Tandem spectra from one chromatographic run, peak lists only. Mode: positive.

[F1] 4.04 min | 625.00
481.2614 = 100 / 482.2649 = 21 / 619.4144 = 13 / 507.3144 = 11 / 377.2143 = 5 / 321.0941 = 5 / 133.0858 = 4 / 620.4177 = 4 / 497.2346 = 4 / 333.1882 = 4 / 481.4832 = 4 / 391.1934 = 4 / 483.2663 = 3 / 465.2305 = 3

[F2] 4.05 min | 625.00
481.2616 = 100 / 482.2674 = 18 / 619.4147 = 13 / 507.3150 = 11 / 377.2141 = 6 / 321.0946 = 6 / 133.0861 = 6 / 497.2350 = 6 / 620.4183 = 4 / 459.2797 = 4 / 89.0600 = 3

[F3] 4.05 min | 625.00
481.2612 = 100 / 482.2648 = 21 / 507.3146 = 12 / 619.4144 = 9 / 321.0945 = 5 / 133.0858 = 4 / 497.2350 = 4 / 377.2138 = 4 / 495.2400 = 4 / 481.4831 = 4 / 483.2663 = 4 / 620.4175 = 3

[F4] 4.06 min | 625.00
481.2618 = 100 / 482.2657 = 20 / 507.3152 = 19 / 619.4149 = 11 / 321.0948 = 5 / 495.2413 = 5 / 508.3182 = 5 / 133.0860 = 4 / 497.2351 = 4 / 377.2150 = 4 / 620.4185 = 4 / 483.2678 = 4 / 481.4838 = 3

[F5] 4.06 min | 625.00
481.2616 = 100 / 507.3152 = 37 / 482.2656 = 20 / 619.4150 = 19 / 508.3176 = 9 / 495.2415 = 6 / 620.4180 = 6 / 321.0947 = 5 / 133.0863 = 4 / 84.9598 = 4 / 336.2256 = 4 / 497.2367 = 4 / 377.2147 = 4 / 483.2678 = 3

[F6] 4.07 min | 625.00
481.2618 = 100 / 507.3146 = 70 / 619.4146 = 37 / 482.2649 = 20 / 508.3178 = 17 / 620.4177 = 13 / 84.9596 = 8 / 336.2260 = 7 / 495.2406 = 6 / 606.3846 = 6 / 321.0953 = 5 / 279.0937 = 5 / 201.0466 = 4 / 112.1128 = 4 / 133.0864 = 4 / 497.2370 = 4 / 435.2206 = 3 / 483.2685 = 3 / 377.2139 = 3

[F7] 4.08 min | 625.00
507.3148 = 100 / 619.4146 = 81 / 481.2621 = 42 / 336.2257 = 40 / 620.4178 = 23 / 508.3188 = 22 / 84.9600 = 21 / 606.3847 = 20 / 565.2861 = 16 / 271.0798 = 13 / 279.0947 = 13 / 112.1120 = 12 / 201.0471 = 11 / 174.0915 = 11 / 114.0908 = 9 / 494.2839 = 9 / 618.3841 = 8 / 83.0860 = 8 / 405.1749 = 7 / 391.1937 = 7 / 482.2661 = 7 / 337.2276 = 6 / 493.2239 = 6 / 435.2221 = 6 / 230.0762 = 6 / 534.3610 = 6 / 188.1439 = 6 / 127.0744 = 6

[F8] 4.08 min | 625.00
619.4137 = 100 / 507.3152 = 87 / 336.2257 = 78 / 565.2851 = 31 / 84.9598 = 29 / 620.4178 = 29 / 606.3839 = 23 / 271.0790 = 22 / 481.2618 = 21 / 112.1125 = 19 / 279.0940 = 18 / 508.3188 = 17 / 201.0467 = 16 / 174.0920 = 16 / 114.0920 = 15 / 494.2854 = 14 / 337.2258 = 14 / 618.3843 = 13 / 391.1943 = 12 / 534.3618 = 10 / 405.1730 = 10 / 230.0779 = 10 / 520.3478 = 10 / 83.0856 = 9 / 188.1428 = 9 / 127.0733 = 8 / 208.0957 = 8 / 180.0707 = 8

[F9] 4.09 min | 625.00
336.2261 = 100 / 619.4144 = 92 / 507.3150 = 48 / 565.2865 = 39 / 84.9600 = 30 / 620.4184 = 25 / 271.0793 = 23 / 606.3835 = 22 / 279.0947 = 22 / 112.1126 = 19 / 201.0469 = 18 / 337.2286 = 17 / 174.0921 = 16 / 114.0915 = 14 / 188.1434 = 13 / 494.2823 = 12 / 391.1940 = 12 / 83.0858 = 11 / 618.3856 = 11 / 127.0728 = 11 / 481.2632 = 11 / 520.3466 = 10 / 230.0777 = 10 / 405.1720 = 9 / 422.2649 = 9 / 534.3593 = 9 / 91.0543 = 8 / 508.3208 = 8

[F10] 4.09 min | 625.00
336.2254 = 100 / 619.4133 = 78 / 565.2835 = 44 / 84.9598 = 30 / 507.3143 = 25 / 620.4170 = 22 / 112.1126 = 20 / 606.3842 = 18 / 279.0934 = 17 / 188.1441 = 16 / 391.1936 = 16 / 271.0797 = 16 / 201.0474 = 16 / 337.2277 = 15 / 114.0920 = 15 / 127.0726 = 14 / 534.3609 = 12 / 174.0915 = 11 / 405.1733 = 11 / 618.3845 = 11 / 83.0861 = 10 / 494.2855 = 10 / 520.3469 = 9 / 566.2882 = 9 / 521.2564 = 9 / 422.2634 = 9 / 91.0543 = 8 / 217.1048 = 8

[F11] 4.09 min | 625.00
336.2251 = 100 / 619.4137 = 87 / 565.2847 = 73 / 84.9599 = 44 / 279.0939 = 36 / 112.1121 = 31 / 201.0467 = 26 / 391.1937 = 26 / 620.4166 = 24 / 188.1445 = 23 / 606.3826 = 23 / 127.0728 = 23 / 534.3626 = 22 / 507.3135 = 21 / 422.2626 = 16 / 405.1741 = 16 / 114.0917 = 16 / 566.2878 = 15 / 271.0796 = 14 / 337.2273 = 14 / 618.3858 = 13 / 217.1038 = 12 / 174.0921 = 12 / 200.0712 = 11 / 521.2573 = 11 / 331.1742 = 10 / 494.2843 = 10 / 461.2747 = 10

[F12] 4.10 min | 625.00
565.2842 = 100 / 619.4127 = 83 / 336.2264 = 80 / 84.9599 = 52 / 279.0948 = 37 / 606.3844 = 35 / 391.1940 = 35 / 112.1121 = 34 / 201.0474 = 33 / 127.0729 = 33 / 534.3613 = 28 / 188.1441 = 27 / 620.4193 = 22 / 405.1743 = 21 / 566.2916 = 20 / 422.2634 = 19 / 507.3158 = 19 / 114.0914 = 19 / 200.0707 = 19 / 217.1054 = 17 / 91.0541 = 16 / 331.1761 = 15 / 618.3855 = 14 / 521.2596 = 13 / 337.2301 = 12 / 461.2741 = 11 / 120.0815 = 11 / 140.0684 = 10

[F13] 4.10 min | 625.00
565.2837 = 100 / 619.4132 = 85 / 84.9599 = 56 / 391.1936 = 50 / 606.3840 = 48 / 336.2261 = 47 / 127.0734 = 36 / 112.1125 = 34 / 201.0466 = 33 / 279.0938 = 31 / 534.3636 = 26 / 422.2621 = 24 / 620.4168 = 22 / 566.2864 = 21 / 188.1440 = 20 / 405.1737 = 20 / 217.1052 = 18 / 91.0544 = 18 / 331.1736 = 17 / 507.3137 = 17 / 200.0706 = 16 / 114.0925 = 16 / 461.2727 = 14 / 607.3870 = 14 / 618.3840 = 14 / 97.9694 = 11 / 149.0246 = 11 / 592.4037 = 11

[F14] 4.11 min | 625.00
565.2844 = 100 / 619.4125 = 91 / 84.9598 = 57 / 391.1927 = 56 / 606.3849 = 55 / 279.0941 = 31 / 112.1125 = 31 / 201.0472 = 30 / 620.4173 = 28 / 127.0726 = 24 / 566.2874 = 23 / 336.2259 = 21 / 422.2611 = 21 / 534.3613 = 21 / 405.1721 = 19 / 217.1059 = 17 / 331.1726 = 16 / 91.0549 = 16 / 618.3830 = 16 / 607.3849 = 16 / 461.2723 = 15 / 507.3168 = 15 / 421.2041 = 12 / 188.1439 = 12 / 149.0245 = 12 / 200.0707 = 12 / 475.3256 = 12 / 114.0914 = 11

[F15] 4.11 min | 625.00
619.4142 = 100 / 565.2857 = 85 / 391.1940 = 54 / 606.3826 = 46 / 84.9600 = 40 / 620.4170 = 29 / 279.0937 = 28 / 112.1121 = 27 / 201.0471 = 25 / 405.1749 = 17 / 566.2872 = 17 / 127.0722 = 16 / 422.2628 = 16 / 475.3259 = 15 / 607.3882 = 14 / 91.0552 = 13 / 421.2057 = 13 / 217.1054 = 12 / 534.3636 = 12 / 461.2722 = 11 / 331.1734 = 11 / 618.3807 = 11 / 507.3118 = 10 / 97.9692 = 10 / 149.0236 = 10 / 114.0925 = 9 / 506.2847 = 8 / 494.2834 = 8

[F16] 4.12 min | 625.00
619.4138 = 100 / 565.2849 = 70 / 391.1935 = 50 / 606.3832 = 32 / 84.9598 = 32 / 620.4175 = 31 / 279.0943 = 23 / 112.1124 = 22 / 201.0469 = 20 / 475.3263 = 17 / 566.2876 = 15 / 421.2047 = 12 / 422.2624 = 11 / 127.0743 = 10 / 405.1714 = 10 / 507.3130 = 10 / 618.3824 = 9 / 461.2715 = 9 / 392.1984 = 9 / 91.0544 = 8 / 534.3621 = 8 / 506.2858 = 8 / 494.2829 = 8 / 149.0235 = 8 / 607.3859 = 8 / 114.0925 = 7 / 217.1059 = 7 / 97.9690 = 6

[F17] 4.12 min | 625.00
619.4141 = 100 / 565.2846 = 76 / 391.1933 = 53 / 84.9597 = 30 / 606.3829 = 28 / 620.4163 = 28 / 112.1122 = 22 / 475.3253 = 20 / 201.0459 = 19 / 279.0940 = 19 / 566.2876 = 16 / 421.2048 = 16 / 534.3623 = 10 / 506.2849 = 10 / 507.3126 = 10 / 461.2715 = 10 / 494.2847 = 9 / 149.0243 = 9 / 127.0746 = 9 / 405.1729 = 9 / 422.2619 = 8 / 607.3867 = 8 / 91.0548 = 8 / 449.1986 = 7 / 120.0816 = 7 / 114.0913 = 6 / 97.9683 = 6 / 435.2195 = 6

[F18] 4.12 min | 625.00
565.2845 = 100 / 619.4141 = 89 / 391.1937 = 51 / 84.9598 = 29 / 606.3839 = 28 / 620.4164 = 27 / 112.1123 = 23 / 475.3242 = 22 / 566.2881 = 20 / 421.2035 = 19 / 279.0940 = 18 / 201.0471 = 18 / 534.3620 = 12 / 461.2735 = 11 / 506.2843 = 10 / 422.2643 = 10 / 494.2835 = 9 / 91.0551 = 9 / 405.1758 = 8 / 449.1988 = 8 / 120.0812 = 8 / 149.0227 = 7 / 607.3868 = 7 / 618.3830 = 7 / 114.0910 = 6 / 392.1995 = 6 / 97.9690 = 6 / 293.1390 = 6

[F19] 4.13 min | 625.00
565.2845 = 100 / 619.4135 = 47 / 391.1937 = 34 / 84.9600 = 24 / 606.3841 = 22 / 566.2874 = 21 / 475.3257 = 20 / 421.2051 = 19 / 279.0938 = 19 / 201.0476 = 18 / 112.1121 = 17 / 620.4174 = 16 / 461.2735 = 11 / 507.3161 = 8 / 534.3619 = 8 / 506.2848 = 7 / 114.0922 = 7 / 91.0547 = 7 / 422.2643 = 7 / 303.1775 = 6 / 449.2011 = 6 / 494.2846 = 6 / 607.3891 = 6 / 618.3863 = 5 / 293.1374 = 5 / 120.0806 = 5 / 405.1740 = 5 / 480.3053 = 5

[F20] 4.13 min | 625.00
565.2838 = 100 / 619.4139 = 27 / 606.3829 = 24 / 84.9595 = 23 / 391.1933 = 22 / 566.2851 = 21 / 475.3246 = 19 / 421.2043 = 17 / 112.1122 = 16 / 279.0938 = 16 / 201.0459 = 14 / 461.2744 = 12 / 303.1781 = 9 / 507.3140 = 9 / 620.4143 = 8 / 449.1992 = 8 / 534.3598 = 7 / 293.1393 = 7 / 91.0546 = 6 / 506.2832 = 6 / 607.3843 = 6 / 114.0917 = 6 / 422.2632 = 5 / 120.0815 = 5 / 97.9697 = 5 / 405.1745 = 5 / 618.3870 = 5 / 100.1115 = 5

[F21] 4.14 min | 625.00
565.2839 = 100 / 606.3835 = 30 / 84.9597 = 26 / 475.3256 = 24 / 461.2733 = 22 / 421.2052 = 21 / 566.2879 = 20 / 391.1945 = 19 / 112.1123 = 18 / 619.4141 = 17 / 201.0468 = 17 / 279.0944 = 15 / 303.1780 = 11 / 507.3135 = 10 / 607.3870 = 9 / 534.3626 = 9 / 449.2012 = 9 / 620.4102 = 7 / 91.0556 = 7 / 607.1660 = 7 / 618.3821 = 7 / 506.2870 = 7 / 97.9690 = 6 / 407.2996 = 6 / 405.1742 = 6 / 293.1363 = 6 / 120.0809 = 6 / 114.0919 = 5

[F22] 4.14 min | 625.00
565.2838 = 100 / 606.3842 = 46 / 475.3256 = 43 / 84.9600 = 39 / 461.2726 = 39 / 391.1939 = 29 / 421.2051 = 28 / 112.1123 = 26 / 279.0948 = 25 / 566.2896 = 24 / 201.0471 = 22 / 303.1774 = 19 / 507.3152 = 16 / 449.2011 = 15 / 619.4126 = 15 / 607.3860 = 13 / 91.0546 = 11 / 462.2764 = 10 / 592.4046 = 10 / 618.3816 = 10 / 476.3288 = 9 / 407.3007 = 9 / 607.1672 = 9 / 100.1132 = 9 / 534.3637 = 9 / 114.0927 = 8 / 405.1765 = 8 / 435.2212 = 8

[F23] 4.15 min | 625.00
565.2845 = 100 / 475.3261 = 92 / 606.3837 = 81 / 461.2731 = 68 / 84.9599 = 62 / 391.1946 = 43 / 201.0475 = 42 / 421.2048 = 39 / 279.0938 = 39 / 112.1121 = 38 / 303.1784 = 38 / 507.3155 = 32 / 449.1996 = 25 / 607.3871 = 25 / 618.3857 = 22 / 566.2866 = 19 / 592.4030 = 17 / 476.3297 = 17 / 407.3008 = 16 / 114.0916 = 15 / 462.2755 = 14 / 97.9695 = 13 / 91.0551 = 13 / 609.3081 = 13 / 100.1134 = 12 / 297.1663 = 12 / 120.0814 = 12 / 607.1687 = 12

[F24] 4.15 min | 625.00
475.3256 = 100 / 606.3835 = 77 / 461.2722 = 59 / 84.9599 = 56 / 565.2851 = 51 / 391.1936 = 47 / 303.1784 = 45 / 507.3149 = 41 / 279.0956 = 39 / 201.0477 = 39 / 421.2044 = 38 / 112.1122 = 35 / 449.2004 = 29 / 407.3003 = 24 / 618.3832 = 24 / 476.3289 = 20 / 607.3870 = 20 / 592.4043 = 20 / 609.3103 = 14 / 435.2195 = 14 / 97.9699 = 14 / 451.2522 = 13 / 114.0923 = 13 / 523.2387 = 12 / 91.0545 = 12 / 462.2759 = 12 / 566.2872 = 11 / 453.3434 = 11

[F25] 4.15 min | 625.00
475.3256 = 100 / 606.3823 = 68 / 84.9598 = 58 / 391.1949 = 57 / 303.1781 = 50 / 507.3142 = 49 / 421.2043 = 49 / 461.2724 = 45 / 112.1119 = 41 / 279.0936 = 41 / 201.0464 = 39 / 618.3842 = 36 / 407.2990 = 27 / 435.2201 = 25 / 565.2853 = 24 / 449.1997 = 23 / 592.4038 = 22 / 451.2513 = 18 / 476.3301 = 18 / 607.3865 = 18 / 609.3091 = 16 / 619.3942 = 15 / 539.2707 = 15 / 91.0547 = 15 / 97.9693 = 13 / 114.0919 = 12 / 508.3218 = 12 / 140.0699 = 12

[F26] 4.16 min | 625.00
475.3256 = 100 / 421.2042 = 92 / 606.3832 = 86 / 507.3146 = 74 / 391.1943 = 73 / 84.9597 = 64 / 303.1783 = 59 / 112.1124 = 49 / 201.0469 = 42 / 618.3840 = 42 / 407.3005 = 39 / 461.2728 = 39 / 279.0929 = 37 / 435.2198 = 37 / 451.2511 = 29 / 449.1986 = 28 / 525.2860 = 26 / 592.4051 = 23 / 607.3896 = 22 / 377.2114 = 18 / 114.0925 = 18 / 609.3091 = 18 / 539.2670 = 18 / 476.3304 = 18 / 97.9695 = 17 / 91.0548 = 17 / 509.2593 = 17 / 297.1691 = 17

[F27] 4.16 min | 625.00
421.2048 = 100 / 525.2877 = 71 / 507.3144 = 60 / 606.3835 = 58 / 475.3247 = 50 / 84.9599 = 50 / 391.1936 = 43 / 112.1126 = 42 / 303.1778 = 40 / 201.0468 = 38 / 435.2203 = 37 / 618.3842 = 37 / 279.0952 = 36 / 407.3001 = 34 / 449.2019 = 28 / 451.2520 = 20 / 461.2727 = 20 / 509.2600 = 18 / 377.2168 = 16 / 607.3868 = 16 / 526.2950 = 16 / 91.0543 = 15 / 539.2686 = 15 / 114.0924 = 15 / 422.2092 = 14 / 523.2356 = 14 / 508.3194 = 14 / 620.3967 = 13

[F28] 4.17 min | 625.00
525.2880 = 100 / 421.2038 = 67 / 507.3137 = 35 / 84.9596 = 32 / 606.3836 = 29 / 435.2205 = 25 / 391.1935 = 25 / 303.1781 = 24 / 201.0470 = 24 / 112.1120 = 23 / 618.3837 = 20 / 526.2925 = 20 / 279.0929 = 19 / 407.3001 = 19 / 449.2003 = 16 / 539.2684 = 15 / 451.2516 = 15 / 475.3249 = 15 / 509.2599 = 12 / 523.2373 = 10 / 377.2135 = 10 / 422.2075 = 10 / 317.1582 = 9 / 565.3218 = 9 / 607.3883 = 9 / 114.0935 = 8 / 620.4014 = 8 / 506.2863 = 8

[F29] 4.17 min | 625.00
525.2883 = 100 / 421.2053 = 31 / 526.2914 = 20 / 84.9600 = 15 / 391.1948 = 14 / 507.3139 = 14 / 112.1123 = 13 / 303.1779 = 13 / 435.2198 = 12 / 606.3841 = 12 / 279.0946 = 11 / 539.2687 = 11 / 201.0468 = 9 / 618.3837 = 9 / 449.2013 = 9 / 509.2569 = 8 / 377.2143 = 7 / 407.2998 = 7 / 451.2513 = 7 / 274.1808 = 7 / 133.0854 = 6 / 523.2389 = 6 / 317.1575 = 5 / 100.0399 = 4 / 565.3233 = 4 / 620.4005 = 4 / 475.3261 = 4 / 405.1727 = 4

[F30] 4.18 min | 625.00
525.2875 = 100 / 526.2913 = 22 / 421.2046 = 12 / 435.2210 = 10 / 84.9599 = 10 / 303.1779 = 10 / 391.1945 = 10 / 112.1126 = 9 / 539.2669 = 8 / 274.1808 = 7 / 279.0935 = 6 / 606.3841 = 6 / 507.3143 = 6 / 377.2151 = 6 / 201.0468 = 6 / 449.1992 = 5 / 509.2572 = 5 / 133.0863 = 5 / 100.0401 = 4 / 618.3839 = 4 / 541.2643 = 4 / 527.2941 = 4 / 523.2379 = 4 / 620.3992 = 4 / 317.1569 = 3 / 451.2516 = 3 / 592.4066 = 3

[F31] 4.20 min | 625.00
525.2879 = 100 / 526.2917 = 21 / 377.2148 = 11 / 435.2200 = 9 / 274.1798 = 6 / 391.1933 = 6 / 509.2570 = 5 / 541.2622 = 5 / 133.0865 = 4 / 303.1787 = 4 / 527.2942 = 4 / 539.2683 = 4 / 84.9601 = 3 / 503.3060 = 3

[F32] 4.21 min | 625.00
525.2880 = 100 / 526.2917 = 22 / 377.2142 = 12 / 435.2201 = 10 / 274.1801 = 7 / 391.1935 = 7 / 509.2565 = 5 / 133.0865 = 5 / 541.2605 = 4 / 303.1780 = 4 / 527.2933 = 4 / 539.2680 = 4 / 84.9593 = 3 / 503.3064 = 3 / 100.0396 = 3

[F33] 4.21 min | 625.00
525.2883 = 100 / 526.2919 = 22 / 377.2145 = 12 / 274.1805 = 9 / 435.2206 = 9 / 391.1940 = 7 / 133.0860 = 5 / 303.1783 = 4 / 509.2570 = 4 / 541.2626 = 4 / 527.2941 = 4 / 503.3061 = 3

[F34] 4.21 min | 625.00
525.2882 = 100 / 526.2919 = 22 / 377.2148 = 11 / 274.1808 = 9 / 435.2202 = 6 / 391.1938 = 5 / 541.2612 = 4 / 133.0861 = 4 / 527.2941 = 4 / 509.2576 = 4 / 503.3067 = 4 / 303.1783 = 3 / 525.5199 = 3

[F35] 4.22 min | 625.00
525.2880 = 100 / 526.2914 = 22 / 377.2143 = 10 / 274.1804 = 7 / 541.2613 = 5 / 133.0862 = 4 / 527.2933 = 4 / 391.1935 = 4 / 525.5197 = 4 / 435.2199 = 3 / 503.3067 = 3

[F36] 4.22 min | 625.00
525.2874 = 100 / 526.2935 = 18 / 377.2147 = 14 / 274.1802 = 7 / 541.2612 = 6 / 133.0862 = 6 / 391.1937 = 4 / 503.3063 = 4 / 527.2953 = 4 / 435.2199 = 3 / 89.0600 = 3

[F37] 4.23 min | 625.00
525.2880 = 100 / 526.2914 = 23 / 377.2146 = 13 / 541.2614 = 5 / 133.0861 = 5 / 527.2939 = 4 / 274.1802 = 4 / 391.1933 = 4 / 525.5198 = 4 / 503.3066 = 4

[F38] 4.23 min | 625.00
525.2883 = 100 / 526.2919 = 22 / 377.2147 = 16 / 391.1945 = 6 / 620.3998 = 5 / 133.0864 = 5 / 541.2614 = 5 / 435.2203 = 4 / 527.2933 = 4 / 539.2680 = 4 / 509.2573 = 4 / 525.5201 = 4 / 274.1810 = 3 / 503.3067 = 3

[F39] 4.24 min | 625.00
525.2880 = 100 / 526.2919 = 22 / 377.2143 = 21 / 391.1942 = 9 / 620.3988 = 9 / 435.2203 = 7 / 539.2671 = 6 / 509.2564 = 5 / 541.2625 = 5 / 421.2404 = 5 / 133.0861 = 5 / 311.1831 = 4 / 527.2935 = 4 / 378.2187 = 3 / 503.3070 = 3

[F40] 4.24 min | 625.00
525.2881 = 100 / 377.2145 = 33 / 526.2914 = 21 / 391.1942 = 18 / 620.3994 = 17 / 435.2197 = 13 / 421.2404 = 10 / 311.1827 = 9 / 539.2676 = 7 / 509.2569 = 7 / 133.0865 = 5 / 621.4033 = 5 / 378.2184 = 5 / 84.9599 = 5 / 541.2634 = 5 / 407.2256 = 4 / 375.1992 = 4 / 303.1779 = 4 / 112.1121 = 4 / 527.2934 = 4 / 279.0953 = 3 / 392.2003 = 3 / 503.3055 = 3 / 449.2001 = 3

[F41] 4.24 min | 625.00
525.2883 = 100 / 377.2142 = 62 / 391.1933 = 40 / 620.3995 = 36 / 421.2401 = 26 / 435.2200 = 25 / 526.2914 = 21 / 311.1836 = 18 / 375.2001 = 11 / 84.9599 = 11 / 509.2562 = 10 / 621.4030 = 10 / 378.2181 = 9 / 539.2686 = 9 / 112.1119 = 8 / 279.0935 = 8 / 407.2239 = 7 / 303.1778 = 7 / 133.0869 = 7 / 449.2007 = 6 / 392.1994 = 6 / 201.0469 = 6 / 609.3082 = 6 / 413.1775 = 5 / 541.2637 = 5 / 333.1885 = 5 / 618.3836 = 5 / 317.1588 = 4

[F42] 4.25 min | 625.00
377.2144 = 100 / 525.2886 = 62 / 391.1941 = 62 / 421.2409 = 55 / 620.3995 = 50 / 435.2202 = 32 / 311.1833 = 24 / 375.1995 = 22 / 84.9599 = 15 / 378.2186 = 14 / 621.4020 = 14 / 112.1123 = 14 / 149.0239 = 12 / 609.3106 = 12 / 303.1788 = 11 / 526.2919 = 10 / 449.1996 = 10 / 279.0946 = 10 / 422.2440 = 10 / 201.0464 = 10 / 392.1994 = 9 / 509.2586 = 9 / 405.1749 = 9 / 333.1894 = 8 / 413.1773 = 7 / 407.2261 = 7 / 618.3818 = 7 / 475.3258 = 6

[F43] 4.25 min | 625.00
377.2145 = 100 / 391.1937 = 52 / 421.2400 = 50 / 620.3986 = 41 / 435.2202 = 26 / 375.1992 = 19 / 149.0231 = 18 / 525.2883 = 18 / 378.2179 = 15 / 311.1830 = 15 / 609.3087 = 13 / 84.9603 = 12 / 112.1122 = 12 / 621.4023 = 11 / 422.2444 = 9 / 449.1990 = 8 / 392.1978 = 8 / 201.0470 = 7 / 279.0934 = 7 / 303.1783 = 7 / 333.1895 = 6 / 475.3258 = 6 / 204.9817 = 6 / 405.1739 = 6 / 249.1104 = 6 / 365.1212 = 6 / 121.0287 = 6 / 358.2591 = 5

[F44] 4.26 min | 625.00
377.2144 = 100 / 391.1936 = 43 / 421.2405 = 42 / 620.3989 = 35 / 149.0235 = 28 / 435.2196 = 19 / 378.2184 = 16 / 375.1989 = 14 / 609.3084 = 13 / 365.1202 = 11 / 112.1121 = 11 / 621.4020 = 11 / 204.9806 = 10 / 84.9595 = 10 / 311.1827 = 9 / 121.0286 = 8 / 449.2000 = 8 / 475.3247 = 7 / 201.0474 = 7 / 422.2448 = 7 / 405.1724 = 7 / 279.0935 = 7 / 392.1971 = 7 / 525.2878 = 6 / 303.1782 = 5 / 358.2597 = 5 / 333.1879 = 5 / 508.3000 = 4

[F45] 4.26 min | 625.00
377.2145 = 100 / 149.0235 = 43 / 620.3989 = 43 / 391.1935 = 39 / 421.2404 = 30 / 365.1209 = 28 / 204.9810 = 17 / 609.3109 = 16 / 378.2182 = 16 / 435.2197 = 15 / 112.1124 = 13 / 121.0287 = 13 / 621.4014 = 13 / 475.3255 = 10 / 375.1997 = 10 / 84.9600 = 9 / 449.1997 = 8 / 279.0942 = 6 / 405.1751 = 6 / 429.0495 = 6 / 201.0481 = 6 / 357.0195 = 6 / 358.2595 = 6 / 311.1832 = 5 / 392.1984 = 5 / 508.2984 = 5 / 385.9721 = 5 / 422.2457 = 5

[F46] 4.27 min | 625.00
377.2144 = 100 / 149.0235 = 63 / 365.1206 = 59 / 620.3989 = 57 / 391.1938 = 34 / 204.9809 = 27 / 421.2404 = 20 / 121.0286 = 19 / 112.1122 = 17 / 609.3094 = 17 / 621.4024 = 17 / 378.2183 = 15 / 475.3250 = 12 / 435.2209 = 12 / 429.0495 = 12 / 357.0194 = 11 / 84.9599 = 10 / 385.9725 = 9 / 449.1998 = 9 / 366.1231 = 9 / 405.1742 = 8 / 279.0941 = 8 / 207.0653 = 8 / 201.0472 = 7 / 508.2980 = 7 / 375.1990 = 6 / 269.0403 = 6 / 358.2596 = 6

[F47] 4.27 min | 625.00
365.1208 = 100 / 377.2148 = 76 / 149.0236 = 72 / 620.3994 = 67 / 204.9811 = 32 / 391.1941 = 31 / 621.4028 = 22 / 121.0283 = 22 / 112.1122 = 19 / 609.3101 = 19 / 366.1246 = 16 / 429.0491 = 14 / 357.0180 = 14 / 475.3264 = 11 / 385.9724 = 11 / 378.2185 = 11 / 421.2401 = 10 / 84.9598 = 9 / 207.0663 = 9 / 508.2999 = 8 / 449.1998 = 8 / 279.0937 = 7 / 405.1738 = 7 / 201.0474 = 7 / 269.0401 = 7 / 435.2211 = 7 / 352.9975 = 6 / 358.2589 = 5

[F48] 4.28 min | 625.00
365.1205 = 100 / 149.0233 = 51 / 620.3989 = 50 / 377.2142 = 38 / 204.9808 = 21 / 391.1932 = 21 / 621.4019 = 17 / 121.0285 = 17 / 366.1243 = 16 / 112.1122 = 14 / 609.3093 = 12 / 429.0485 = 11 / 357.0182 = 9 / 385.9720 = 9 / 207.0659 = 7 / 475.3261 = 6 / 84.9596 = 6 / 378.2188 = 6 / 508.2993 = 5 / 269.0403 = 5 / 352.9969 = 5 / 279.0936 = 5 / 358.2599 = 4 / 201.0466 = 4 / 405.1731 = 4 / 336.1946 = 4 / 449.1985 = 4 / 150.0273 = 4

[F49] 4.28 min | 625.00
365.1205 = 100 / 620.3989 = 41 / 149.0233 = 39 / 377.2145 = 24 / 391.1937 = 19 / 204.9807 = 18 / 366.1242 = 16 / 621.4026 = 14 / 121.0285 = 12 / 112.1122 = 12 / 609.3092 = 10 / 429.0486 = 9 / 357.0189 = 8 / 385.9716 = 7 / 207.0654 = 5 / 84.9601 = 4 / 508.2989 = 4 / 352.9971 = 4 / 378.2193 = 4 / 336.1945 = 4 / 269.0403 = 4 / 475.3258 = 4 / 311.1826 = 3 / 279.0934 = 3

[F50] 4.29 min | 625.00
365.1207 = 100 / 620.3993 = 36 / 149.0234 = 32 / 377.2148 = 22 / 366.1246 = 16 / 391.1939 = 16 / 204.9808 = 14 / 121.0284 = 11 / 621.4017 = 11 / 112.1123 = 11 / 609.3088 = 9 / 429.0491 = 8 / 385.9723 = 7 / 357.0184 = 7 / 508.2995 = 4 / 207.0655 = 4 / 336.1939 = 4 / 352.9963 = 4 / 378.2188 = 4 / 84.9597 = 3 / 311.1833 = 3 / 269.0404 = 3 / 318.1825 = 3

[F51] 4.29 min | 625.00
365.1206 = 100 / 149.0234 = 33 / 620.3992 = 32 / 377.2148 = 22 / 366.1243 = 16 / 204.9810 = 14 / 391.1937 = 13 / 609.3088 = 11 / 112.1120 = 11 / 121.0284 = 10 / 621.4023 = 10 / 429.0494 = 9 / 357.0186 = 7 / 385.9721 = 6 / 207.0651 = 5 / 336.1944 = 4 / 508.2991 = 4 / 311.1824 = 4 / 352.9964 = 4 / 378.2175 = 3 / 318.1835 = 3 / 365.3142 = 3 / 269.0400 = 3

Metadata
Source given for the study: cover crops
Method: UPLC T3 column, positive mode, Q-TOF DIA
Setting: hydroponic
Material: root exudate
Project: CoverCrop RootExudates LCMS/MS DIA
Repository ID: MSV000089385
